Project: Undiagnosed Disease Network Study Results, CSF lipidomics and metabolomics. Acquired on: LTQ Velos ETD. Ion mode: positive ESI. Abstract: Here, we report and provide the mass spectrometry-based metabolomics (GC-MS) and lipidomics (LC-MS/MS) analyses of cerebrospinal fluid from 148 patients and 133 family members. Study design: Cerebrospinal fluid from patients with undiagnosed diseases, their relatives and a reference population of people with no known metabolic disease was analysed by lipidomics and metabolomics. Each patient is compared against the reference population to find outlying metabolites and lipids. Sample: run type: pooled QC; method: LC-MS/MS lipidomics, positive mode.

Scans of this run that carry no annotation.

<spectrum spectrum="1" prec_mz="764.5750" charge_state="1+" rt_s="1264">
<mz_values>756.3861 748.5747 747.4610 746.6189 745.6494 729.4434 728.5333 725.8976 721.6550 719.4236 704.6790 696.2163 679.4276 663.5648 634.8134 631.2125 583.6185 521.6169 404.3935 378.2883 184.9770 184.0229</mz_values>
<intensity_values>22 51 92 100 38 41 28 29 21 19 37 16 37 53 16 17 22 17 23 54 18 48</intensity_values>
</spectrum>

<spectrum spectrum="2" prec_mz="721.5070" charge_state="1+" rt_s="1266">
<mz_values>712.8312 704.6477 703.4779 702.4138 675.7488 663.8955 661.4755 636.3885 633.6014 630.3003 627.2563 626.1547 596.6707 588.8224 583.5210 575.6268 513.5786 287.2513 286.3342 186.1206 185.1578 184.1181</mz_values>
<intensity_values>22 15 50 28 16 31 46 11 23 11 31 11 22 8 19 24 10 19 11 16 6 100</intensity_values>
</spectrum>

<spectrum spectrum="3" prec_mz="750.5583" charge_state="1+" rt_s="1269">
<mz_values>496.2527 186.0768 185.0776 184.0737 166.9198</mz_values>
<intensity_values>3 5 18 100 3</intensity_values>
</spectrum>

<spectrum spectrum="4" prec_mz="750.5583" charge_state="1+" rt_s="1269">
<mz_values>733.6284 732.8096 731.7606 715.6268 714.6262 712.1475 707.6310 692.7469 691.6882 690.4813 665.6009 663.4351 662.6284 626.7779 625.5783 609.6302 564.4445 561.5234 478.4920 186.2201 185.0384 184.1098</mz_values>
<intensity_values>10 30 14 8 8 6 16 23 79 14 10 35 7 15 21 10 7 8 7 13 12 100</intensity_values>
</spectrum>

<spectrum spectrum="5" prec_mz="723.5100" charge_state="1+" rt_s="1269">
<mz_values>714.6043 706.4356 705.4175 694.3160 687.1356 684.9131 680.4531 665.5184 664.4645 663.4079 649.3622 639.1657 625.8853 599.6246 598.8195 562.7756 535.3568 505.3361 501.2277 493.4822 467.2603 184.0807</mz_values>
<intensity_values>8 73 94 6 9 6 7 10 100 58 6 6 5 32 19 5 6 5 5 5 5 8</intensity_values>
</spectrum>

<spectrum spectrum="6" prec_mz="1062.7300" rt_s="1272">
<mz_values>1044.6550 1032.5383 1026.7395 1015.7167 1004.4726 1003.5074 1002.5716 977.5630 956.1689 944.4299 919.6201 835.7766 834.5927 778.3574 775.6741 768.8404 766.5024 756.7877 742.5643 629.7405 571.5706 509.3835</mz_values>
<intensity_values>100 24 84 30 57 31 60 54 18 45 20 23 22 24 25 29 46 28 33 16 18 18</intensity_values>
</spectrum>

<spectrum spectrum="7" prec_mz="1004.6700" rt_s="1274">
<mz_values>986.8412 986.1982 948.6595 919.5723 892.6701 836.5599 834.5950 820.6516 808.6824 786.5411 768.5829 752.4061 730.5547 696.4493 674.3753 640.2901 602.2920 568.3534 550.3140 494.2671 384.1560 219.1389</mz_values>
<intensity_values>15 8 100 12 12 8 17 13 7 49 8 10 10 10 9 10 11 16 44 15 15 25</intensity_values>
</spectrum>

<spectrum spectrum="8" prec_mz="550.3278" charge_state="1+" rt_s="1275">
<mz_values>550.3289 494.2660 421.3110 408.3031 365.2483 309.1855</mz_values>
<intensity_values>17 5 28 7 100 18</intensity_values>
</spectrum>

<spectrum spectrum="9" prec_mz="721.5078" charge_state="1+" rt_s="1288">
<mz_values>713.8480 704.3888 703.3139 685.4490 677.4041 663.4594 661.1764 649.5322 639.2321 637.1087 636.4008 607.1369 603.4448 595.4265 591.4265 551.4269 434.9067 417.3182 373.2105 283.2560 185.0945 184.0283</mz_values>
<intensity_values>6 7 26 9 3 8 12 4 4 3 6 4 6 4 6 4 4 4 4 4 4 100</intensity_values>
</spectrum>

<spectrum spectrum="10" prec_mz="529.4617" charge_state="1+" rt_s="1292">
<mz_values>487.4531 473.4324 417.3431 399.3533 357.3362 259.1800 219.1538 205.1367 167.0760 149.0371</mz_values>
<intensity_values>31 5 100 30 4 7 18 3 9 8</intensity_values>
</spectrum>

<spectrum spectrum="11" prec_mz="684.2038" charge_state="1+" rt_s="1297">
<mz_values>475.0047 429.0898 418.9964 415.0371 400.9854 359.0295 355.0708 341.0187 324.9872 299.0623 295.1042 285.0105 281.0520 266.9996 239.0957 225.0435 223.0642 221.0849 207.0330 167.0559 149.0452 147.0660</mz_values>
<intensity_values>7 36 4 3 16 62 62 100 3 10 3 15 19 9 12 25 7 43 9 3 26 9</intensity_values>
</spectrum>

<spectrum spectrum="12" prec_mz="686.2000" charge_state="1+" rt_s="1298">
<mz_values>431.0879 430.0901 429.0896 402.9830 361.0268 360.0295 359.0294 357.0684 356.0712 355.0706 343.0164 342.0192 341.0185 285.0109 281.0516 239.0952 225.0437 223.0802 222.0857 221.0848 149.0451 147.0659</mz_values>
<intensity_values>42 17 24 19 62 32 54 61 31 55 100 47 88 16 22 17 35 19 15 64 44 18</intensity_values>
</spectrum>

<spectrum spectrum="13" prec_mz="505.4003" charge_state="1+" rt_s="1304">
<mz_values>497.4909 496.7812 488.3596 487.4510 470.4580 469.2005 447.4056 445.3926 444.7603 433.2920 431.3473 423.2714 421.1249 419.7717 393.3761 387.2023 375.4173 359.1544 317.2210 307.2626 287.0707 125.1168</mz_values>
<intensity_values>19 72 25 100 7 23 48 20 11 8 10 10 24 8 8 10 11 7 8 8 7 7</intensity_values>
</spectrum>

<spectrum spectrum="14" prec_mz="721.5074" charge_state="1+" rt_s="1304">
<mz_values>710.2297 618.4820 424.7982 379.6778 332.1254 290.8401 184.1409 184.0735 163.2072 150.0428 146.9827</mz_values>
<intensity_values>10 9 9 9 8 10 8 100 8 9 11</intensity_values>
</spectrum>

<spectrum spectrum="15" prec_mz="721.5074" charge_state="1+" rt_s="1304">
<mz_values>703.8804 702.9057 689.6142 686.3991 685.4111 677.6699 665.4723 663.4806 662.3021 661.4598 659.3623 657.5042 645.3967 637.1524 636.2626 617.2525 597.5158 591.2196 575.4948 561.2150 479.2866 184.0622</mz_values>
<intensity_values>100 35 15 12 22 15 15 39 11 50 11 12 20 19 35 15 11 19 24 12 12 47</intensity_values>
</spectrum>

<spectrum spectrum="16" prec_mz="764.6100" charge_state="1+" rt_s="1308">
<mz_values>186.0266 185.0314 184.0437</mz_values>
<intensity_values>9 24 100</intensity_values>
</spectrum>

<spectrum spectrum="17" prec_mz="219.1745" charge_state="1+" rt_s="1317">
<mz_values>203.2409 201.8491 201.0760 194.9327 192.8905 189.1076 186.9213 179.1940 177.8885 177.1055 176.1246 173.0883 161.1692 160.0369 159.0832 151.1536 145.1695 132.0013 121.1146 107.1158</mz_values>
<intensity_values>100 11 59 3 4 10 8 4 11 29 10 9 21 6 71 8 13 8 6 3</intensity_values>
</spectrum>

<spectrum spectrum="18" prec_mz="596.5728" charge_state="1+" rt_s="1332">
<mz_values>587.1827 580.1868 579.3854 578.5019 577.5751 567.2866 561.4382 559.5106 552.9121 551.4198 538.4586 537.3458 536.0751 523.5099 511.9149 510.9652 483.5782 453.3726 411.4381 383.1386 355.4205 313.0926</mz_values>
<intensity_values>19 15 100 45 17 19 24 11 12 11 69 16 22 32 15 14 15 13 12 14 13 11</intensity_values>
</spectrum>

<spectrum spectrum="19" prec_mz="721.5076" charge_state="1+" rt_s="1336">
<mz_values>721.5145 704.4473 703.5607 686.5521 685.5636 683.0812 675.3738 664.2361 663.4334 661.6211 660.8824 647.5039 636.3818 603.3930 560.5442 469.3215 465.3649 463.3998 408.9747 341.3718 283.2089 184.1354</mz_values>
<intensity_values>100 6 10 2 6 2 1 1 5 8 4 3 9 1 1 2 4 1 1 2 1 3</intensity_values>
</spectrum>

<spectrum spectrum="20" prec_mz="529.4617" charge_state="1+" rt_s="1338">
<mz_values>487.4460 473.3750 417.3434 399.3127 357.3892 259.1718 219.1830 205.1270 167.0892 149.0296</mz_values>
<intensity_values>29 4 100 29 4 5 16 3 7 8</intensity_values>
</spectrum>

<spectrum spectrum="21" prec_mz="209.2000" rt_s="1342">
<mz_values>191.0367 190.0455 182.1605 173.1331 166.9267 163.0477 153.1066 152.1512 151.1991 148.9675 139.1075 121.1327</mz_values>
<intensity_values>100 5 70 4 64 5 12 4 4 99 45 3</intensity_values>
</spectrum>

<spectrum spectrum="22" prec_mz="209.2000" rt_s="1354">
<mz_values>191.0241 182.2166 167.1165 153.0764 152.1388 151.1288 148.9686 139.1156 100.0698</mz_values>
<intensity_values>100 54 39 10 6 6 93 32 15</intensity_values>
</spectrum>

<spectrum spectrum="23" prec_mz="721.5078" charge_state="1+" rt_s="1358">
<mz_values>712.6791 704.5171 703.5981 702.7299 694.7199 689.7087 688.5165 685.3265 683.4509 677.4258 665.5438 663.2443 661.4988 660.4749 647.4615 636.3389 597.6176 563.4276 411.2714 366.3071 327.1564 184.1302</mz_values>
<intensity_values>15 32 100 22 12 19 12 40 16 20 28 50 45 15 20 49 12 16 15 12 12 18</intensity_values>
</spectrum>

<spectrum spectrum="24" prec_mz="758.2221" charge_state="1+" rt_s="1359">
<mz_values>503.1090 475.0040 429.0895 415.0376 400.9854 359.0293 355.0706 344.9770 341.0185 326.9665 299.0622 285.0103 281.0518 266.9996 239.0956 225.0433 223.0641 221.0848 207.0327 167.0558 149.0452 147.0660</mz_values>
<intensity_values>4 7 17 55 5 46 44 13 72 12 60 11 100 7 12 26 4 48 11 6 56 19</intensity_values>
</spectrum>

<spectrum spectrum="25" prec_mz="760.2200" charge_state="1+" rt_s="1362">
<mz_values>417.0356 416.0382 415.0372 361.0269 359.0294 357.0687 356.0715 355.0708 343.0162 342.0193 341.0186 301.0598 300.0626 299.0621 283.0492 282.0524 281.0518 225.0435 221.0849 184.0736 149.0452 147.0659</mz_values>
<intensity_values>36 29 33 25 37 26 23 38 39 34 61 28 23 62 34 39 100 30 59 28 83 29</intensity_values>
</spectrum>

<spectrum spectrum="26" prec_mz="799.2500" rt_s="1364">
<mz_values>781.7677 739.6810 547.3270 184.0208</mz_values>
<intensity_values>17 11 3 100</intensity_values>
</spectrum>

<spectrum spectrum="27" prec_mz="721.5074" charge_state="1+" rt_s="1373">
<mz_values>705.9664 704.6274 703.6947 702.8430 694.6582 685.5451 683.3666 663.4931 661.6304 660.9888 653.5013 639.6743 637.2871 636.3484 633.3734 603.0496 553.4507 548.8199 531.4158 465.3682 405.3152 281.1415</mz_values>
<intensity_values>14 55 100 19 15 53 14 70 54 16 14 17 30 53 18 23 13 15 25 14 21 13</intensity_values>
</spectrum>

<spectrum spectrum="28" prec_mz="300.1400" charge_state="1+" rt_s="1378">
<mz_values>283.2067 282.2076 270.3099 265.1471 259.0357 243.1562 240.9866 240.1259 228.2669 222.0901 220.2270 212.2524 187.1649 170.1174 155.1310 152.0077 134.8409 132.1086 128.0146 101.0339 95.1042 90.0878</mz_values>
<intensity_values>100 60 5 15 12 8 16 8 5 7 5 5 4 7 4 5 5 5 4 4 10 6</intensity_values>
</spectrum>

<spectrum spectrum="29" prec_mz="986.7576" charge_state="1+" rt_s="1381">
<mz_values>957.1694 939.6848 902.6802 733.5211 732.4994 639.0490 635.5287 634.5265 601.6097 465.5134 437.3723 375.2111 374.2099 282.2795 273.2113 254.2481 123.9736 120.9660 95.0857 92.0512</mz_values>
<intensity_values>4 5 4 15 4 4 11 6 4 4 3 6 12 22 3 100 4 19 4 3</intensity_values>
</spectrum>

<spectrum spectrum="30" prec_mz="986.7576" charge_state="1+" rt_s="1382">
<mz_values>969.0992 968.1486 950.8137 926.5014 836.7744 733.5601 732.5242 731.5375 705.6382 635.5522 374.2747 282.2352 254.2133</mz_values>
<intensity_values>5 4 5 3 6 26 26 9 3 9 4 24 100</intensity_values>
</spectrum>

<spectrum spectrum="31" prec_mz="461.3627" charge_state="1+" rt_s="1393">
<mz_values>461.3568 444.3589 443.2981 401.2105 321.1985 307.1788 303.1107 289.1538 167.0232 155.1139 149.0122 141.1432 113.1366 99.1007 83.0382</mz_values>
<intensity_values>13 3 8 4 29 35 88 100 3 67 11 78 8 37 10</intensity_values>
</spectrum>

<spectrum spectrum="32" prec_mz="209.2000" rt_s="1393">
<mz_values>191.0518 182.2042 177.1806 166.9558 163.2033 153.1846 151.1047 149.0621 139.1493 125.9091 121.1184 113.0504 100.0979</mz_values>
<intensity_values>100 54 4 68 4 7 3 99 52 3 5 4 18</intensity_values>
</spectrum>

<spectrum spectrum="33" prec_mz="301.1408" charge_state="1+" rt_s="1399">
<mz_values>284.3464 283.2947 282.3135 255.2441 245.1675 195.1937 188.9762</mz_values>
<intensity_values>64 100 16 6 7 6 5</intensity_values>
</spectrum>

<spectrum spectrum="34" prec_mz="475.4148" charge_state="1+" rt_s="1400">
<mz_values>457.3428 419.9833 419.3303 418.2682 417.2244 415.2153 335.3401 317.2669 303.0547 289.1363 167.0327 141.1792 99.1313</mz_values>
<intensity_values>7 3 100 4 3 4 4 5 8 8 3 8 4</intensity_values>
</spectrum>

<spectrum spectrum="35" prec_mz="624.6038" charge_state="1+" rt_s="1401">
<mz_values>615.9938 615.0385 607.6519 606.6375 568.4111 567.2501 566.4276 565.3072 561.5477 539.4526 519.3771 494.2569 439.2936 437.1877 386.2645 383.3062 358.2818 353.6856 342.4127 340.2763 269.1927 158.1317</mz_values>
<intensity_values>21 13 26 100 23 28 24 19 17 10 13 23 12 9 9 20 24 11 15 36 11 14</intensity_values>
</spectrum>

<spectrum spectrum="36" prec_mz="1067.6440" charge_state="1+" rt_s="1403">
<mz_values>1011.5824 955.5189 899.4571 843.3928</mz_values>
<intensity_values>12 100 21 4</intensity_values>
</spectrum>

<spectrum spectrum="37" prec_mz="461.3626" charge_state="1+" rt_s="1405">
<mz_values>443.2140 403.2976 401.0731 321.1749 307.1130 303.0809 289.1382 155.0776 148.9832 141.0617 99.0789 85.1043 83.1020</mz_values>
<intensity_values>13 5 6 33 42 91 100 69 11 81 45 43 9</intensity_values>
</spectrum>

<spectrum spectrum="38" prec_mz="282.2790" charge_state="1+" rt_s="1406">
<mz_values>282.2760 265.2680 264.2266 247.2472 240.2358 212.2461 156.1696 142.1193 134.9995</mz_values>
<intensity_values>100 25 5 12 1 1 1 1 1</intensity_values>
</spectrum>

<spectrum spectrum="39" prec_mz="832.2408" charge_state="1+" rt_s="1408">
<mz_values>429.0902 418.9963 415.0378 400.9857 359.0297 355.0708 344.9773 341.0187 326.9669 299.0623 285.0105 281.0520 266.9997 239.0957 225.0435 221.0849 207.0328 149.0453 147.0661</mz_values>
<intensity_values>5 3 24 14 19 100 7 28 7 33 21 51 12 13 16 52 7 30 11</intensity_values>
</spectrum>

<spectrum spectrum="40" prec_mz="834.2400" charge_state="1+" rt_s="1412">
<mz_values>417.0359 415.0371 359.0302 357.0683 356.0708 355.0706 343.0159 341.0186 299.0625 285.0107 283.0490 282.0519 281.0518 266.9985 239.0962 225.0437 222.0849 221.0847 207.0327 184.0737 149.0452 147.0659</mz_values>
<intensity_values>6 5 6 23 20 34 7 9 13 10 7 6 23 6 7 8 5 22 5 100 15 6</intensity_values>
</spectrum>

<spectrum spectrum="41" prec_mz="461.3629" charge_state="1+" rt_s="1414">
<mz_values>461.3661 452.7701 443.2770 403.1156 401.1711 321.1579 307.1398 303.1028 289.0846 155.1045 149.0479 141.0892 113.0832 99.0728 85.0574 83.0667</mz_values>
<intensity_values>17 3 8 3 5 25 34 70 100 64 10 73 6 36 34 7</intensity_values>
</spectrum>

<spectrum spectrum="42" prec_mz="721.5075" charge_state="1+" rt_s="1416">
<mz_values>704.4500 703.7990 703.1357 686.7316 685.5363 663.4977 661.5484 647.5904 645.3429 636.6631 635.8800 625.6938 605.3475 595.4254 591.4205 589.3481 537.6326 533.3910 495.5707 487.3209 463.4451 254.7220</mz_values>
<intensity_values>67 67 82 17 78 89 100 18 21 43 25 22 25 33 30 20 19 27 19 18 24 20</intensity_values>
</spectrum>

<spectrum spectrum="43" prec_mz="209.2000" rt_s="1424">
<mz_values>191.0230 167.0693 153.2025 152.1600 149.0248 139.1732</mz_values>
<intensity_values>100 51 12 6 82 30</intensity_values>
</spectrum>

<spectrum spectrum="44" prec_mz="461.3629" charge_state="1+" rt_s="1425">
<mz_values>443.4049 403.1195 401.1074 321.2006 307.1264 303.0943 289.1400 155.0969 149.0044 141.1077 113.1215 99.1057 85.0986 83.0743</mz_values>
<intensity_values>9 5 5 34 37 83 100 63 11 82 8 41 39 8</intensity_values>
</spectrum>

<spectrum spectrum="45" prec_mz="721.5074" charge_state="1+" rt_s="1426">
<mz_values>705.0616 614.3679 432.1714 386.1536 343.2713 201.9486 122.9344</mz_values>
<intensity_values>100 94 94 89 93 91 87</intensity_values>
</spectrum>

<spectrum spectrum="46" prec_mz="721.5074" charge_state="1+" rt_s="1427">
<mz_values>704.5804 703.6058 702.8361 686.7089 685.6094 684.9085 677.4330 664.5632 663.5319 662.3179 661.4762 660.6232 658.2220 636.6420 601.5577 595.3926 579.4841 575.7211 574.6364 551.5068 537.6447 465.3115</mz_values>
<intensity_values>39 60 100 24 43 14 14 15 90 13 77 20 15 39 16 22 21 15 16 23 15 15</intensity_values>
</spectrum>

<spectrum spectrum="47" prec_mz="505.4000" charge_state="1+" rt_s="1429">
<mz_values>498.1782 497.4746 496.7751 488.5024 487.4086 470.3426 469.3016 449.3170 447.2776 446.2774 445.3681 421.3387 418.2932 417.1824 407.3030 393.4043 351.3382 253.0904 234.9696 185.1481 177.1923 123.1290</mz_values>
<intensity_values>9 9 54 100 66 32 16 12 19 16 40 11 10 9 15 15 11 8 11 10 9 10</intensity_values>
</spectrum>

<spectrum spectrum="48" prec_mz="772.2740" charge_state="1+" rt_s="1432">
<mz_values>673.5164 369.1224 355.0703 299.0620 295.1037 281.0515 239.0955 225.0432 221.0847 209.0120 207.0326 167.0557 149.0450 147.0659</mz_values>
<intensity_values>4 9 11 24 23 39 26 49 100 5 20 5 37 14</intensity_values>
</spectrum>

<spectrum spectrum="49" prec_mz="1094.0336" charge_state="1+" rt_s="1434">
<mz_values>1075.9161 1074.9557 1064.9197 1060.9646 1047.8563 1037.8419 1036.8123 1035.9282 1034.3402 1033.7314 1027.1300 1009.5383 976.7029 893.5923 812.7653 749.6560 748.5544 747.8271 656.7068 651.6857 466.7133 465.5115</mz_values>
<intensity_values>25 57 7 9 7 8 12 100 13 23 7 8 14 9 8 28 18 12 10 22 18 8</intensity_values>
</spectrum>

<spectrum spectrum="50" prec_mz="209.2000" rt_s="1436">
<mz_values>191.0783 182.2095 181.1678 167.1322 163.0996 153.1086 151.1781 149.0375 139.0600</mz_values>
<intensity_values>99 63 4 60 4 15 5 100 44</intensity_values>
</spectrum>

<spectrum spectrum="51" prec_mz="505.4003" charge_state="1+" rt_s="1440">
<mz_values>505.3936 497.0865 495.8157 488.4492 487.3924 477.4583 448.2418 447.2420 445.3233 443.2951 427.3236 420.1908 418.3167 417.1257 408.3888 407.1713 387.4301 375.0130 347.2169 253.0582 221.2123 137.1022</mz_values>
<intensity_values>100 39 6 26 40 8 10 10 17 6 5 13 5 8 11 26 6 8 9 13 6 5</intensity_values>
</spectrum>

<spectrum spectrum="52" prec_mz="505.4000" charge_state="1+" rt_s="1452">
<mz_values>505.3973 496.9101 488.3234 487.3125 476.0972 463.4249 461.3767 459.2685 447.4037 445.2186 431.2682 424.9057 419.7601 408.2856 407.3440 391.2361 387.2127 385.3213 283.0788 269.1026 253.1683 235.2002</mz_values>
<intensity_values>100 21 18 43 7 6 8 5 10 13 7 5 7 9 44 5 7 6 5 7 9 7</intensity_values>
</spectrum>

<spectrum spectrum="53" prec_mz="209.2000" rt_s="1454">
<mz_values>191.1535 182.1756 181.1995 177.1149 167.1418 166.2087 163.2022 153.1792 152.1703 151.1163 149.0631 139.0972</mz_values>
<intensity_values>93 52 4 3 51 6 5 15 6 5 100 38</intensity_values>
</spectrum>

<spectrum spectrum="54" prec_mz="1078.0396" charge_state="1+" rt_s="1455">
<mz_values>1060.6951 1059.6924 1047.7296 998.2935 970.4531 952.7484 898.8883 733.5215 602.2709 475.5614 359.2182 354.8620 267.8557 260.9685 176.1749 137.1549 120.9664 114.1184</mz_values>
<intensity_values>60 59 40 40 34 37 33 100 29 27 30 30 30 35 31 26 48 31</intensity_values>
</spectrum>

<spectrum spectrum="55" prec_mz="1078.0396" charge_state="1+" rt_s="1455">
<mz_values>1060.7032 1059.6843 1042.9938 1042.1110 1030.9170 1020.7292 1018.8499 1017.7730 796.7308 734.6738 733.5714 732.5634 731.5048 709.2550 635.6852 633.7009 612.5646 466.4158 311.2280 282.2691</mz_values>
<intensity_values>14 10 3 3 9 5 4 5 12 6 100 28 6 4 8 3 3 13 3 7</intensity_values>
</spectrum>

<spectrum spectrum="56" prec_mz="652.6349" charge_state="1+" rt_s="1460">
<mz_values>635.4742 634.5168 617.2169 596.6546 594.3665 593.1322 567.6602 566.5049 535.0063 531.8599 523.0287 512.2335 470.3073 469.3257 464.1674 439.2941 406.2484 386.1545 381.2792 337.0443 311.3419 290.7043</mz_values>
<intensity_values>100 72 20 19 10 17 10 9 8 8 9 12 12 11 10 9 8 15 8 11 13 8</intensity_values>
</spectrum>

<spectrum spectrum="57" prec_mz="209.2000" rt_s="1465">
<mz_values>191.0934 182.2250 181.1461 167.1421 166.1997 163.1268 151.1325 148.9971 139.0917</mz_values>
<intensity_values>100 64 4 45 9 3 3 90 50</intensity_values>
</spectrum>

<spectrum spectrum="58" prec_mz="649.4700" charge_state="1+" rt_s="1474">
<mz_values>593.4630 592.5107 591.6388 443.3220 442.3528 441.3761 386.2912 385.2988</mz_values>
<intensity_values>9 36 5 18 100 49 8 6</intensity_values>
</spectrum>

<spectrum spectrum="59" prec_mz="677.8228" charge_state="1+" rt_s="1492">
<mz_values>661.4931 660.8080 659.6450 647.6702 642.8063 641.6028 631.4938 620.4581 619.7427 618.8843 618.0813 617.4537 593.2954 592.5211 535.3804 472.2888 421.3758 377.3970 342.3351 341.2513 309.3465 281.3277</mz_values>
<intensity_values>100 60 66 6 82 7 4 5 7 9 5 7 6 7 4 4 4 4 3 55 3 4</intensity_values>
</spectrum>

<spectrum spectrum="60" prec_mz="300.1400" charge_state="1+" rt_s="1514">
<mz_values>283.2835 282.2252 273.0953 272.3402 268.2711 265.2505 259.0103 247.0778 245.1653 242.1369 241.2009 240.1775 237.1089 226.2026 214.0500 205.1758 198.2007 182.0747 177.1022 171.0967 95.1011</mz_values>
<intensity_values>100 58 5 8 6 10 36 8 34 16 14 28 12 3 9 10 16 4 6 6 11</intensity_values>
</spectrum>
